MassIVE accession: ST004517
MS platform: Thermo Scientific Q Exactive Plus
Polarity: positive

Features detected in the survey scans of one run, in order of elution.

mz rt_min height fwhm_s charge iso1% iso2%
513.5189 10.86 7.4e5 4 - - -
520.1288 10.86 7.2e5 4 - - -
641.6467 10.86 7.1e5 3 - - -
506.5076 10.86 7.0e5 3 1 29 -
509.9129 10.86 7.0e5 4 - - -
506.9091 10.86 6.7e5 4 - - -
637.3906 10.86 6.6e5 5 2 43 -
645.9034 10.86 6.5e5 4 - - -
633.1333 10.86 6.4e5 4 2 42 -
641.3955 10.86 6.3e5 3 2 87 -
520.5301 10.86 5.8e5 4 - - -
637.1393 10.86 5.7e5 4 2 103 -
632.8821 10.86 5.6e5 3 2 103 -
513.7195 10.86 5.5e5 4 - - -
645.6525 10.86 5.4e5 4 2 88 -
468.2871 10.86 5.3e5 4 3 58 -
516.7234 10.86 5.2e5 4 - - -
513.3181 10.86 5.2e5 4 - - -
455.3365 10.86 5.1e5 3 - - -
508.9206 10.86 5.1e5 6 - - -
517.1249 10.86 4.8e5 4 - - -
650.6615 10.86 4.7e5 4 - - -
547.3270 10.88 2.9e6 4 1 35 -
673.3869 10.88 2.8e6 4 2 75 -
502.8165 10.88 1.9e6 4 2 59 -
503.0673 10.88 1.7e6 4 - - -
607.3479 10.88 1.2e6 5 2 58 -
664.4106 10.88 1.2e6 4 3 94 -
631.6420 10.88 1.1e6 6 - - -
664.8737 10.88 1.0e6 4 2 64 -
636.3510 10.88 6.3e5 7 2 57 -
498.8108 10.88 5.6e5 4 - - -
656.3584 10.88 5.4e5 4 2 77 -
658.7349 10.88 5.4e5 4 3 98 -
498.5602 10.88 5.2e5 4 2 41 -
490.0470 10.88 4.7e5 5 2 40 -
627.3857 10.88 4.5e5 5 - - -
598.8347 10.88 4.5e5 6 2 66 -
653.0597 10.88 4.5e5 3 - - -
532.5400 10.89 3.0e6 3 - - -
532.7405 10.89 2.4e6 4 - - -
532.3393 10.89 2.3e6 4 - - -
250.1121 10.89 1.9e6 4 - - -
661.1666 10.89 1.3e6 4 - - -
518.9188 10.89 1.1e6 3 - - -
532.9411 10.89 1.1e6 4 - - -
549.3435 10.89 1.1e6 4 - - -
660.9157 10.89 1.0e6 4 2 109 -
529.1348 10.89 9.6e5 4 - - -
522.3243 10.89 9.5e5 3 - - -
518.7179 10.89 8.7e5 4 1 20 -
515.5134 10.89 8.5e5 4 - - -
639.7195 10.89 8.0e5 5 3 81 -
519.1195 10.89 7.7e5 3 - - -
515.3130 10.89 6.8e5 4 - - -
529.3353 10.89 6.7e5 4 - - -
525.7294 10.89 6.6e5 4 - - -
528.9342 10.89 6.5e5 4 - - -
648.3967 10.89 6.5e5 3 - - -
522.5248 10.89 6.4e5 5 - - -
533.1417 10.89 6.3e5 3 - - -
525.9300 10.89 6.3e5 4 - - -
611.3429 10.89 6.3e5 6 1 34 -
656.9091 10.89 6.1e5 4 - - -
652.6534 10.89 6.1e5 4 - - -
515.7145 10.89 6.0e5 4 - - -
525.5285 10.89 5.6e5 3 - - -
644.1399 10.89 5.5e5 3 - - -
522.1231 10.89 5.4e5 3 - - -
652.4025 10.89 5.3e5 3 2 87 -
661.6678 10.89 4.7e5 3 - - -
648.1459 10.89 4.5e5 4 2 108 -
656.6590 10.89 4.4e5 3 2 72 -
642.6484 10.90 9.2e5 6 - - -
517.7255 10.90 7.7e5 4 - - -
642.3978 10.90 7.7e5 5 2 74 -
517.5250 10.90 5.5e5 5 - - -
526.3308 10.90 5.4e5 6 - - -
517.9264 10.90 5.4e5 4 - - -
514.0738 10.92 1.8e6 4 - - -
489.2993 10.92 9.6e5 3 1 40 -
659.4034 10.92 5.3e5 6 - - -
514.5751 10.92 4.6e5 4 - - -
541.3450 10.93 2.9e6 3 - - -
695.4000 10.93 2.7e6 5 2 67 -
541.5457 10.93 2.2e6 3 - - -
541.1445 10.93 2.2e6 3 - - -
513.8230 10.93 2.1e6 4 2 53 -
354.2484 10.93 1.4e6 10 1 17 -
541.7463 10.93 1.1e6 4 - - -
672.1730 10.93 1.1e6 3 2 44 -
527.7240 10.93 9.3e5 4 - - -
537.9402 10.93 9.1e5 4 - - -
527.5231 10.93 8.6e5 3 - - -
671.9221 10.93 8.5e5 3 2 91 -
524.3187 10.93 8.3e5 3 - - -
686.8868 10.93 8.2e5 5 2 72 -
679.0858 10.93 7.8e5 4 3 109 -
531.1293 10.93 7.7e5 4 1 32 -
524.1180 10.93 7.4e5 3 - - -
